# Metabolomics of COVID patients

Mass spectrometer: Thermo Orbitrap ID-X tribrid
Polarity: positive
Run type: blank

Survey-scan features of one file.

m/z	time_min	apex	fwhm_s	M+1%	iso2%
131.0858	0.04	2.0e6	3	-	-
146.9377	0.05	1.1e6	9	-	-
91.0545	0.05	7.7e5	3	-	-
74.9531	0.05	6.7e5	16	-	-
130.9654	0.08	1.7e6	4	-	-
131.0858	0.12	2.0e6	5	-	-
107.0494	0.14	1.4e6	3	-	-
130.9654	0.15	1.7e6	6	-	-
179.1068	0.16	4.2e5	19	-	-
79.0215	0.18	6.6e5	8	-	-
76.9535	0.21	5.4e5	2	-	-
117.9351	0.21	3.1e6	10	-	-
79.0215	0.21	6.0e5	2	-	-
120.9432	0.23	1.6e6	20	-	-
121.0650	0.24	1.6e6	8	-	-
135.0807	0.24	1.1e6	21	-	-
107.0494	0.27	1.4e6	4	-	-
163.1331	0.27	3.0e5	34	-	-
90.9480	0.27	2.0e6	3	-	-
79.0215	0.27	7.1e5	2	-	-
131.0858	0.28	1.8e6	2	-	-
76.9535	0.28	5.9e5	5	-	-
74.0967	0.29	1.1e6	11	-	-
116.9664	0.29	5.0e5	6	-	-
130.9654	0.30	1.8e6	16	-	-
88.0760	0.30	9.4e5	20	-	-
91.0545	0.30	7.3e5	2	-	-
79.0215	0.31	6.6e5	3	-	-
90.9480	0.31	2.0e6	9	-	-
107.9507	0.33	2.4e6	4	-	-
72.9374	0.33	1.1e6	2	-	-
131.0857	0.34	1.9e6	16	-	-
107.0494	0.34	1.2e6	2	-	-
102.9705	0.36	2.1e6	2	-	-
145.9299	0.37	3.4e6	9	-	-
74.0967	0.38	1.1e6	9	-	-
107.0494	0.40	1.4e6	4	-	-
221.1539	0.40	2.2e5	19	-	-
102.9705	0.42	2.3e6	19	-	-
158.0966	0.43	1.6e6	34	-	-
120.9432	0.43	1.5e6	3	-	-
107.0494	0.43	1.4e6	2	-	-
74.9531	0.44	5.4e5	4	-	-
90.9480	0.46	2.2e6	5	-	-
102.9706	0.46	2.1e6	2	-	-
120.9432	0.46	1.6e6	4	-	-
146.9376	0.46	1.1e6	2	-	-
79.0215	0.48	6.7e5	9	-	-
91.0545	0.49	7.1e5	7	-	-
221.1539	0.49	2.2e5	53	-	-
107.0494	0.49	1.3e6	3	-	-
149.0450	0.51	3.2e5	24	-	-
121.0650	0.52	1.3e6	5	-	-
107.9507	0.53	2.4e6	2	-	-
107.0494	0.53	1.3e6	3	-	-
74.0968	0.53	9.3e5	5	-	-
146.9377	0.54	1.0e6	4	-	-
120.9432	0.55	1.5e6	3	-	-
88.0760	0.55	8.8e5	10	-	-
79.0215	0.55	6.7e5	2	-	-
145.9299	0.57	3.5e6	11	-	-
117.9350	0.57	3.1e6	6	1	-
102.9705	0.57	2.2e6	9	-	-
89.9402	0.57	1.4e6	21	-	-
107.0494	0.59	1.2e6	4	-	-
91.0545	0.60	6.3e5	3	-	-
179.1068	0.60	3.9e5	16	-	-
130.9654	0.61	1.9e6	9	3	-
120.9432	0.61	1.5e6	5	-	-
146.9377	0.61	1.0e6	14	-	-
90.9480	0.61	2.1e6	5	-	-
102.0916	0.63	3.6e5	36	-	-
121.0650	0.63	1.3e6	5	-	-
90.9480	0.64	1.8e6	2	-	-
79.0215	0.64	7.1e5	6	-	-
74.9531	0.65	5.7e5	2	-	-
107.0494	0.66	1.3e6	3	-	-
135.0807	0.66	9.3e5	43	-	-
88.0760	0.67	8.5e5	9	-	-
74.0967	0.68	9.8e5	4	-	-
100.9323	0.68	2.2e5	17	-	-
145.9299	0.68	3.3e6	6	-	-
121.0650	0.69	1.2e6	8	-	-
159.9460	0.69	1.0e6	2	-	-
79.0215	0.69	6.0e5	7	-	-
114.9877	0.70	4.6e5	2	-	-
76.9535	0.70	1.5e6	5	-	-
78.9489	0.70	9.5e5	2	-	-
177.9566	0.71	1.1e6	7	-	-
74.9531	0.71	6.1e5	18	-	-
113.9406	0.71	2.9e5	5	-	-
149.9615	0.71	2.5e5	5	-	-
159.9460	0.72	1.7e6	6	-	-
131.9511	0.72	5.1e5	4	-	-
141.9354	0.72	2.7e5	5	-	-
166.9487	0.72	1.2e6	2	-	-
107.0494	0.72	1.1e6	4	-	-
347.1342	0.72	3.9e5	4	27	16
139.9516	0.73	2.8e6	4	-	-
75.9456	0.73	1.6e6	4	-	-
